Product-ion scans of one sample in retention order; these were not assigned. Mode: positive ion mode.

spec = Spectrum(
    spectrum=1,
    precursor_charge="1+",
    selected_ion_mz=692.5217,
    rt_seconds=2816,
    mz=[184.0978, 185.0382, 505.4165, 547.6321, 638.0137, 674.9140, 675.5477],
    intensity=[1000, 57, 96, 52, 64, 77, 73]
)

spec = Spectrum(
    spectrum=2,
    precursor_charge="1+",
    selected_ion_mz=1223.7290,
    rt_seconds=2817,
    mz=[499.3568, 500.2095, 501.3119, 534.6014, 555.4204, 556.3113, 557.6379, 597.2830, 611.3845, 612.4207, 613.3862, 710.5873, 1029.8744, 1042.6212, 1082.3958, 1089.3589, 1163.7485, 1165.8004, 1167.2949, 1177.1672, 1191.3104, 1205.7311],
    intensity=[173, 593, 126, 86, 200, 97, 119, 131, 390, 639, 1000, 92, 112, 244, 115, 72, 129, 217, 129, 125, 104, 107]
)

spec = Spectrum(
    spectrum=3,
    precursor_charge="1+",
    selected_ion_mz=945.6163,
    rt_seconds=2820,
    mz=[319.1053, 339.1283, 361.2171, 362.3044, 363.1704, 485.6739, 525.2949, 605.2499, 627.7480, 633.5638, 640.3287, 641.3256, 685.5402, 703.5081, 725.7712, 726.4208, 758.6467, 762.5212, 786.7094, 811.7769, 860.6110, 869.7178, 885.5271, 887.4958, 901.0911, 909.6298, 910.4871, 927.7775],
    intensity=[305, 129, 87, 141, 203, 66, 57, 80, 491, 61, 172, 1000, 233, 276, 89, 78, 92, 55, 82, 60, 66, 129, 82, 68, 66, 65, 61, 290]
)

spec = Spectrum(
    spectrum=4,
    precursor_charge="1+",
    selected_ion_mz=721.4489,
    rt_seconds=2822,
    mz=[183.9835, 184.9754, 511.5507, 536.5829, 703.6410, 704.4573, 713.0397],
    intensity=[1000, 144, 45, 121, 90, 82, 46]
)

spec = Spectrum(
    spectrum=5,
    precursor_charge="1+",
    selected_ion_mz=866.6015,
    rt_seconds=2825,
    mz=[258.1675, 307.2194, 399.4579, 429.2332, 437.3643, 442.7996, 451.1860, 478.4316, 506.5101, 542.3333, 549.3663, 607.8586, 609.7303, 614.4017, 633.7393, 683.5834, 704.4979, 768.5831, 779.7856, 806.5530, 807.5922, 808.9113, 820.6198, 821.6554, 823.5707, 830.7401, 848.7379, 849.7172],
    intensity=[280, 245, 188, 199, 182, 206, 362, 303, 261, 154, 194, 265, 461, 190, 237, 309, 253, 154, 295, 707, 1000, 285, 252, 171, 161, 165, 863, 523]
)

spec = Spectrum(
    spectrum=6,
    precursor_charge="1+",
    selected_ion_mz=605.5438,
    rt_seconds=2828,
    mz=[135.1342, 136.9786, 149.0788, 151.1437, 163.1499, 164.1004, 165.1685, 176.1802, 178.1505, 189.1870, 246.1857, 249.2521, 263.3159, 264.2559, 265.2052, 266.2071, 267.2075, 268.2254, 269.2410, 302.3017, 319.2012, 320.2758, 321.2271, 322.2732, 342.3786, 530.7012, 531.5703, 549.4957],
    intensity=[72, 77, 114, 71, 118, 61, 52, 69, 58, 58, 97, 54, 214, 231, 1000, 329, 435, 127, 66, 64, 265, 457, 284, 52, 56, 112, 204, 112]
)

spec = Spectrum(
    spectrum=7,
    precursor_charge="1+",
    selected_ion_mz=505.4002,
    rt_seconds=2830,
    mz=[251.2789, 357.2857, 371.3382, 394.2590, 411.3547, 418.9407, 445.4928, 447.3061, 459.7335, 461.1906, 469.2562, 487.4849, 488.4356, 496.8411],
    intensity=[208, 46, 158, 59, 49, 71, 97, 247, 103, 259, 235, 1000, 710, 667]
)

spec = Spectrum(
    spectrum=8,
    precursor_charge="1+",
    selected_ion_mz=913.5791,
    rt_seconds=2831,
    mz=[171.1168, 184.0731, 185.0770, 265.0119, 283.0184, 284.0222, 285.0231, 295.2408, 313.2520, 341.3053, 369.2783, 387.2914, 500.2359, 631.5577, 653.5496, 800.9794],
    intensity=[44, 796, 107, 60, 1000, 354, 279, 86, 324, 256, 585, 45, 60, 150, 352, 41]
)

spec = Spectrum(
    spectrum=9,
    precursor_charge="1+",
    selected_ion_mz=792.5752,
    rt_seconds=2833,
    mz=[184.1512, 372.1331, 399.0617, 439.2843, 466.5066, 524.5261, 607.4386, 609.4857, 634.5260, 651.6648, 669.6349, 694.6901, 734.1924, 761.1143, 774.5381, 775.4399, 784.1685, 792.5845],
    intensity=[1000, 63, 42, 44, 42, 50, 113, 141, 59, 50, 42, 112, 53, 74, 151, 135, 125, 920]
)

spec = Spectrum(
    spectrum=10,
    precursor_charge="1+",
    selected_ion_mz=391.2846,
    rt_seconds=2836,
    mz=[113.1283, 133.1029, 149.0182, 166.9860, 187.0686, 250.2617, 261.0980, 265.1661, 279.1749, 297.0858, 305.2325, 331.1721, 359.3364, 363.3638, 369.6751, 373.3040, 374.2761],
    intensity=[312, 52, 387, 377, 54, 83, 573, 59, 1000, 56, 83, 153, 90, 153, 236, 464, 534]
)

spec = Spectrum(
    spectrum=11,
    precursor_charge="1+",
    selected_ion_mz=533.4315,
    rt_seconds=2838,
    mz=[131.1494, 193.0026, 211.1863, 221.1746, 223.1536, 231.0891, 266.0183, 267.1328, 269.0954, 275.2699, 319.2906, 380.7735, 430.7747, 445.3310, 455.3809, 469.4585, 471.5565, 472.6661, 473.4362, 475.3534, 489.4521, 491.4696, 497.4067, 498.4507, 506.1582, 515.5974, 516.6992, 519.2988],
    intensity=[41, 46, 62, 56, 61, 53, 122, 53, 66, 86, 152, 135, 113, 46, 177, 100, 96, 166, 168, 72, 54, 166, 249, 105, 262, 1000, 356, 102]
)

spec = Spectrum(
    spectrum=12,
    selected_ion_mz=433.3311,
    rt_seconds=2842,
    mz=[98.9842, 149.0234, 208.9529, 210.9498, 320.9185, 322.9158],
    intensity=[1000, 49, 253, 312, 63, 48]
)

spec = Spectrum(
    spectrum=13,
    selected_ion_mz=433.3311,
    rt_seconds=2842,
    mz=[208.9835, 210.9764, 318.8571, 320.8575, 322.8711, 416.3377],
    intensity=[72, 122, 127, 1000, 639, 40]
)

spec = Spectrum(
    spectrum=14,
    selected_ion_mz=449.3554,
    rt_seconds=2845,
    mz=[85.1215, 86.0533, 99.1222, 100.1067, 141.1013, 142.1788, 143.1431, 149.1455, 150.0402, 169.0218, 191.1827, 289.2468, 290.2153, 291.1987, 308.2337, 309.1997, 325.2968, 331.3099, 335.2127, 386.4426, 389.3004, 390.3542, 393.1316, 403.4490, 431.3218, 432.4480, 433.1633, 449.3554],
    intensity=[93, 66, 98, 47, 414, 390, 88, 69, 52, 34, 63, 292, 579, 474, 68, 281, 34, 41, 33, 41, 203, 66, 37, 85, 491, 108, 51, 1000]
)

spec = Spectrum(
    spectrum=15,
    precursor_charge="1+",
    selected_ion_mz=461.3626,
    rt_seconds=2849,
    mz=[85.0872, 99.1282, 141.0981, 148.9687, 155.0901, 289.0698, 303.1671, 307.1980, 321.2253],
    intensity=[108, 186, 385, 117, 520, 1000, 729, 281, 179]
)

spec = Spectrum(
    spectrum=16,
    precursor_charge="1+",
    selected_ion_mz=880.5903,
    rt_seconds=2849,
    mz=[184.1079, 287.0370, 600.3798, 695.7266, 778.6439, 780.0737, 793.5343, 794.3402, 817.4329, 820.8182, 821.7731, 822.6891, 862.7963],
    intensity=[53, 54, 48, 52, 58, 47, 1000, 119, 54, 68, 418, 54, 89]
)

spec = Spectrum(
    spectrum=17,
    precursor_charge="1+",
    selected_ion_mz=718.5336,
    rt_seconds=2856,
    mz=[184.0869, 185.1107, 298.2051, 480.4581, 593.6518, 595.4728, 620.5288, 661.5563, 690.1165, 701.5254],
    intensity=[1000, 134, 40, 43, 53, 116, 94, 63, 62, 84]
)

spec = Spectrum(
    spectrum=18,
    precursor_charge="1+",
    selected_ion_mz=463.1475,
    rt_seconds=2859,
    mz=[98.9536, 99.0495, 105.0473, 124.9077, 144.1323, 149.0224, 149.0449, 150.0432, 162.9971, 213.2697, 224.8439, 266.8378, 281.9768, 341.0203, 342.0172, 359.0267, 360.0282, 430.0885],
    intensity=[57, 64, 62, 65, 54, 80, 287, 134, 61, 59, 64, 76, 58, 222, 763, 260, 1000, 209]
)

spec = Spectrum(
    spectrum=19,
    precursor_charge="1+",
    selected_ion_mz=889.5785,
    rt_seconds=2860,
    mz=[285.0903, 375.1934, 394.1066, 451.2883, 503.3912, 523.2070, 580.1969, 591.6390, 607.1866, 608.2843, 627.7195, 628.6217, 629.6288, 647.6982, 665.7334, 699.3478, 727.2385, 759.8419, 802.7096, 804.8138, 829.2002, 830.9464, 831.7466, 846.7095, 853.7294, 858.2902, 871.5162, 872.3644],
    intensity=[91, 86, 88, 134, 90, 83, 111, 93, 379, 80, 131, 191, 624, 335, 154, 128, 92, 78, 256, 103, 73, 96, 131, 133, 77, 191, 1000, 87]
)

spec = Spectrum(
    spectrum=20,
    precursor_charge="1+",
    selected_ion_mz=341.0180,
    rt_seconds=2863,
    mz=[324.9862, 341.0175],
    intensity=[339, 1000]
)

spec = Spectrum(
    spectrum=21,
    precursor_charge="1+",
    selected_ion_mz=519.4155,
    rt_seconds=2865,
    mz=[209.1173, 251.1064, 279.1527, 322.3818, 343.7079, 349.2743, 384.4438, 391.8947, 393.3765, 401.4336, 403.2362, 425.3532, 443.2922, 445.9535, 457.4739, 459.2933, 461.2397, 472.0541, 475.4285, 479.8833, 483.5515, 487.4185, 489.5340, 501.5255, 502.3753, 503.3198, 504.2551, 510.6219],
    intensity=[74, 137, 71, 83, 106, 92, 86, 113, 84, 123, 71, 96, 114, 114, 121, 354, 128, 134, 131, 71, 144, 73, 129, 1000, 111, 116, 75, 251]
)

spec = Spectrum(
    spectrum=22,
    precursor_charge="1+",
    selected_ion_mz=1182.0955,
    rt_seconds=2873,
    mz=[262.1005, 309.2231, 312.3087, 632.0189, 767.4886, 845.8245, 879.9354, 896.8118, 909.5613, 947.5771, 1014.2725, 1106.5741, 1164.4243, 1165.2534],
    intensity=[218, 99, 54, 434, 448, 187, 238, 259, 313, 226, 198, 519, 610, 1000]
)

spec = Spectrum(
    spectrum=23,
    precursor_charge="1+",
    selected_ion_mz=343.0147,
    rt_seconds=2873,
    mz=[109.0250, 178.9614, 240.2858, 243.0868, 259.2008, 266.2337, 269.1836, 282.2910, 283.2311, 284.2242, 286.1366, 300.8658, 313.2025, 327.0437, 327.9929],
    intensity=[63, 49, 69, 280, 42, 54, 143, 98, 138, 42, 93, 54, 81, 1000, 249]
)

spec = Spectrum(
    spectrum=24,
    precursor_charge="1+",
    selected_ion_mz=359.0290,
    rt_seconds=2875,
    mz=[160.0899, 164.8968, 177.1411, 179.1686, 213.1250, 249.0941, 267.2522, 290.3175, 297.3539, 299.1089, 301.2929, 312.3478, 314.1316, 340.2700, 341.4066],
    intensity=[230, 335, 127, 252, 124, 159, 274, 117, 275, 679, 142, 126, 983, 467, 1000]
)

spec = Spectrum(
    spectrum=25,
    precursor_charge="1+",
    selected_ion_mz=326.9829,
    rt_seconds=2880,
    mz=[104.9956, 169.0776, 174.9772, 177.1349, 177.9372, 207.1683, 217.1135, 250.9558, 267.0720, 268.1265, 285.1867, 309.3261, 318.6736],
    intensity=[77, 50, 187, 100, 118, 88, 53, 1000, 129, 83, 44, 143, 98]
)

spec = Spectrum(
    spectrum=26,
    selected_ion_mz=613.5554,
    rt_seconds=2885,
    mz=[131.0494, 151.0309, 159.1688, 169.0873, 173.1010, 203.1882, 209.1172, 217.1740, 221.1217, 225.2872, 227.2092, 231.2622, 255.1817, 263.2156, 281.3046, 289.1003, 297.1711, 299.2362, 327.2202, 355.1678, 371.3437, 373.3209, 389.4590, 445.4427, 467.5083, 557.4919, 594.7615, 596.7366],
    intensity=[103, 83, 84, 135, 163, 134, 107, 109, 107, 446, 104, 101, 70, 222, 1000, 185, 244, 102, 277, 85, 456, 516, 230, 79, 70, 440, 93, 84]
)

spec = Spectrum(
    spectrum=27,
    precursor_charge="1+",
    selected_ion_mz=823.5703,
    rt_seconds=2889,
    mz=[216.9827, 499.2881, 514.1412, 516.6134, 563.6979, 577.4662, 585.4067, 638.5704, 640.5729, 661.7766, 725.6522, 745.3820, 764.6427, 787.8175, 788.5552, 791.2977, 801.7567, 805.5317, 816.8228],
    intensity=[102, 147, 82, 216, 104, 127, 124, 47, 1000, 110, 334, 98, 167, 148, 128, 297, 229, 187, 47]
)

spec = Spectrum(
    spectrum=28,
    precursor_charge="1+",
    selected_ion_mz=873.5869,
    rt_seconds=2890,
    mz=[209.2051, 283.0552, 363.2983, 405.3409, 490.7734, 492.4515, 532.2770, 552.5190, 565.3029, 591.7260, 605.9028, 610.4750, 613.6191, 641.6155, 665.5101, 690.4811, 729.7207, 753.5361, 761.5763, 773.2245, 785.6528, 795.7111, 799.7444, 807.6460, 814.0475, 816.7295, 841.5953, 856.3290],
    intensity=[123, 1000, 70, 199, 91, 69, 115, 73, 116, 622, 84, 148, 557, 117, 103, 249, 100, 232, 106, 231, 172, 70, 108, 126, 86, 116, 166, 255]
)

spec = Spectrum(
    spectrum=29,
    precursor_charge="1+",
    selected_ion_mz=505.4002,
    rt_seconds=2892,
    mz=[123.1011, 195.9663, 230.2602, 333.2330, 383.2532, 391.2843, 417.2114, 423.3281, 424.1925, 446.2721, 461.4010, 462.4378, 464.5143, 487.4264, 488.3575, 496.8820, 502.7448],
    intensity=[113, 136, 133, 67, 100, 88, 303, 122, 82, 164, 108, 60, 71, 1000, 600, 65, 104]
)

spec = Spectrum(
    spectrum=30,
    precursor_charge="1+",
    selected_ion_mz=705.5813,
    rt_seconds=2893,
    mz=[183.9846, 185.0035, 186.0874, 687.5846],
    intensity=[1000, 294, 136, 188]
)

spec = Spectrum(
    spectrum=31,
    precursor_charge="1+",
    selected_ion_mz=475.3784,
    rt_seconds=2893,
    mz=[97.0923, 99.0729, 113.1550, 118.0703, 141.0603, 149.0490, 155.1500, 169.2107, 289.0585, 303.1204, 307.2049, 317.2152, 321.3328, 335.2297, 339.3774, 419.2802, 457.4951, 458.5419, 459.5636, 467.5143],
    intensity=[74, 314, 226, 47, 569, 273, 459, 869, 1000, 673, 509, 786, 320, 451, 49, 65, 221, 146, 49, 54]
)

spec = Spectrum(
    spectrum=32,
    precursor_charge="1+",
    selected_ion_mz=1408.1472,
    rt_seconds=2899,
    mz=[124.9998, 184.0730, 185.0766],
    intensity=[104, 1000, 133]
)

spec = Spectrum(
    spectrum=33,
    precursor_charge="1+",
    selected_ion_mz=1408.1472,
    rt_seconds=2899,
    mz=[703.6835, 704.6674, 705.6161, 718.6595, 886.7333, 887.6956, 888.6659],
    intensity=[782, 1000, 293, 46, 468, 778, 284]
)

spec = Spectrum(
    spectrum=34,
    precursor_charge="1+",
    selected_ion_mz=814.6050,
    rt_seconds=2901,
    mz=[184.0593, 215.0397, 329.0989, 496.7046, 510.6751, 520.7828, 546.6020, 556.9805, 569.2917, 583.4611, 586.7170, 622.2933, 627.4512, 628.1454, 631.4489, 673.5782, 691.7357, 696.9346, 708.1022, 716.5089, 725.5319, 732.7797, 755.4548, 756.8134, 787.4181, 796.6992, 797.4733, 814.6031],
    intensity=[510, 49, 52, 158, 51, 67, 78, 70, 129, 32, 35, 50, 39, 53, 403, 47, 66, 53, 147, 60, 95, 62, 55, 80, 131, 45, 106, 1000]
)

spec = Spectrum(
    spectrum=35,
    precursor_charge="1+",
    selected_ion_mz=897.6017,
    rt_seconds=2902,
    mz=[194.0746, 282.9813, 377.1346, 522.4894, 539.7225, 590.5903, 614.7621, 615.7140, 620.4655, 626.8134, 637.4929, 680.2266, 690.7085, 712.5640, 713.6368, 767.7140, 797.8186, 799.7758, 809.5525, 811.4564, 814.8163, 817.7080, 823.7407, 837.8188, 838.6406, 854.4060, 879.6246, 880.8286],
    intensity=[117, 192, 151, 115, 221, 293, 214, 343, 116, 175, 1000, 119, 339, 290, 277, 148, 277, 329, 421, 378, 146, 241, 251, 237, 136, 146, 331, 249]
)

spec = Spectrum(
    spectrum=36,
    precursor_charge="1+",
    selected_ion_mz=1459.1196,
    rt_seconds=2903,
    mz=[703.6281, 704.4087, 717.6508, 756.6376, 921.2700, 938.7227, 939.7584, 1107.8712],
    intensity=[626, 64, 57, 1000, 41, 46, 981, 94]
)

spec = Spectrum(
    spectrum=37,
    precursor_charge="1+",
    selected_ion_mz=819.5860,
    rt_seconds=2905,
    mz=[184.0444, 521.2213, 613.3456, 637.6125, 659.5660, 665.7007, 721.5565, 725.2020, 741.9147, 759.8237, 774.8689, 775.6868, 794.4198, 807.3173],
    intensity=[787, 279, 156, 357, 219, 102, 1000, 219, 485, 390, 231, 389, 306, 242]
)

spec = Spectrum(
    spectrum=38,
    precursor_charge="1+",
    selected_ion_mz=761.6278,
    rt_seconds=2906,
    mz=[184.0729, 185.0772, 186.0771, 577.5173],
    intensity=[1000, 134, 41, 429]
)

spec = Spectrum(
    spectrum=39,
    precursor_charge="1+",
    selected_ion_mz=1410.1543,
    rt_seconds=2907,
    mz=[124.9997, 184.0729, 185.0765, 186.0772],
    intensity=[43, 1000, 212, 115]
)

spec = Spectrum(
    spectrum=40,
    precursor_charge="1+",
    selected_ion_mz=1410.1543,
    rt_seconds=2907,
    mz=[703.5942, 704.6659, 705.6125, 706.6024, 707.6044, 719.7755, 886.7197, 887.7263, 888.6851, 889.6742, 890.6665],
    intensity=[308, 812, 1000, 795, 261, 54, 79, 297, 692, 799, 361]
)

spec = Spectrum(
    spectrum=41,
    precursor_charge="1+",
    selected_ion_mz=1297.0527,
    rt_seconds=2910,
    mz=[104.1069, 124.9996, 184.0729, 594.4844],
    intensity=[296, 42, 1000, 267]
)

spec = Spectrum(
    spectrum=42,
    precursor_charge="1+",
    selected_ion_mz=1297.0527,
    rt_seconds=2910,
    mz=[576.4679, 594.5190, 608.5316, 703.5891, 717.6266, 777.5293, 806.6986],
    intensity=[57, 990, 81, 1000, 43, 565, 295]
)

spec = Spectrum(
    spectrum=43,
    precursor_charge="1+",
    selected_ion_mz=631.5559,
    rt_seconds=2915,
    mz=[164.1524, 173.1824, 175.1118, 189.1390, 190.1857, 215.0848, 247.2842, 268.2475, 269.2948, 271.2466, 272.2726, 273.1550, 274.2443, 289.2537, 290.2378, 291.3047, 339.2938, 340.2728, 341.2892, 342.3735, 343.3302, 345.3470, 346.2494, 347.3094, 362.3108, 557.6233, 575.5013, 613.4615],
    intensity=[97, 87, 96, 96, 90, 100, 88, 175, 103, 175, 90, 93, 132, 211, 208, 102, 461, 769, 787, 104, 178, 433, 1000, 713, 92, 219, 185, 162]
)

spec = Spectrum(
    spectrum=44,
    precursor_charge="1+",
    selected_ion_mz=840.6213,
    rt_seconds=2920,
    mz=[184.0419, 227.1861, 237.9332, 301.2154, 502.5923, 526.3417, 553.3608, 556.6038, 558.3772, 562.3737, 579.3620, 610.5688, 641.6241, 655.8723, 657.5863, 670.6936, 726.5985, 741.5396, 742.9722, 753.1140, 766.6134, 780.7798, 781.6234, 782.4933, 785.7803, 797.7233, 822.5715, 831.3887],
    intensity=[1000, 138, 231, 122, 87, 262, 89, 83, 291, 81, 262, 133, 105, 301, 196, 127, 92, 103, 79, 140, 146, 84, 633, 399, 151, 85, 558, 183]
)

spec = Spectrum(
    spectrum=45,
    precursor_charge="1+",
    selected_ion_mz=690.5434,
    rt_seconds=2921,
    mz=[184.0086],
    intensity=[1000]
)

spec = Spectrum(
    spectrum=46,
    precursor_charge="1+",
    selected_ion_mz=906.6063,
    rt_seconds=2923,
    mz=[183.9582, 197.9049, 283.2449, 322.2078, 388.0977, 636.4664, 659.1744, 724.4122, 725.0370, 728.9613, 786.4479, 830.9581, 835.4757, 845.1301, 847.7432, 848.5883, 861.6306, 863.5160, 865.4237, 875.7910, 887.8180, 889.8708, 906.5928],
    intensity=[165, 155, 141, 221, 741, 173, 96, 401, 126, 50, 306, 253, 193, 187, 864, 1000, 241, 194, 311, 303, 216, 95, 435]
)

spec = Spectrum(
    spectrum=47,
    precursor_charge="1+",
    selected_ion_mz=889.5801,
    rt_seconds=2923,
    mz=[248.0621, 268.2156, 316.9922, 468.6803, 507.4409, 527.2163, 563.2219, 601.3904, 618.8078, 629.5700, 630.3408, 648.1956, 685.7428, 690.7083, 705.5907, 706.7968, 791.5397, 804.7177, 815.6549, 830.6733, 832.0150, 835.6871, 839.4298, 870.7814, 871.5829, 872.8021],
    intensity=[49, 109, 390, 59, 126, 244, 48, 44, 54, 1000, 130, 76, 71, 172, 67, 141, 115, 68, 140, 101, 149, 84, 145, 44, 72, 87]
)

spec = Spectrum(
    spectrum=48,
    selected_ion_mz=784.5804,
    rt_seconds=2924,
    mz=[183.9907, 185.0103, 186.0405, 464.2477, 766.7194, 769.5536],
    intensity=[1000, 147, 80, 42, 83, 51]
)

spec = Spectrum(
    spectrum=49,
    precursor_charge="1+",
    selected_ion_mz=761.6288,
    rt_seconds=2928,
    mz=[184.0234, 184.9936, 576.6113, 663.6021, 703.7194, 725.8035],
    intensity=[1000, 163, 82, 71, 191, 41]
)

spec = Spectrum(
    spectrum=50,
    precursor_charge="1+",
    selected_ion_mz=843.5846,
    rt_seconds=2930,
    mz=[184.1662, 241.2790, 283.0905, 325.1912, 375.0991, 403.3788, 476.5139, 520.7767, 527.5343, 579.5278, 585.7672, 659.5544, 661.4601, 674.6328, 724.4703, 725.8556, 749.5685, 763.7834, 771.7335, 772.4402, 781.8691, 783.6013, 785.7388, 793.6317, 799.6425, 824.9685, 825.8074, 826.8218],
    intensity=[841, 157, 281, 160, 273, 226, 152, 209, 404, 221, 181, 245, 550, 183, 220, 349, 627, 151, 203, 459, 299, 1000, 659, 167, 313, 524, 596, 589]
)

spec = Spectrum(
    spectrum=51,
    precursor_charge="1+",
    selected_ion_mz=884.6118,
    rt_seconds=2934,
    mz=[183.9895, 258.0572, 327.6685, 336.1617, 527.4974, 595.4241, 602.6450, 612.4274, 613.4702, 621.4144, 625.7522, 627.6713, 640.6090, 655.2847, 664.9561, 699.5870, 704.5013, 783.6858, 784.6235, 797.4772, 824.7678, 825.7245, 826.5867, 848.9418, 857.0367, 866.6627, 867.7672, 875.1428],
    intensity=[1000, 344, 57, 42, 55, 44, 45, 62, 90, 43, 43, 711, 43, 43, 45, 71, 52, 113, 67, 100, 118, 83, 162, 129, 59, 273, 176, 45]
)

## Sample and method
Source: Homo sapiens
Acquired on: LTQ Orbitrap Velos
Sample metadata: material: cultured lung cells, lipid extract; method: lipidomics LC-MS/MS, positive mode, C18 column, LTQ Orbitrap Velos; treatment: mock infection; strain: Calu-3; extract: MPLEx chloroform/methanol, organic phase (lipids); time: 0 h
Title: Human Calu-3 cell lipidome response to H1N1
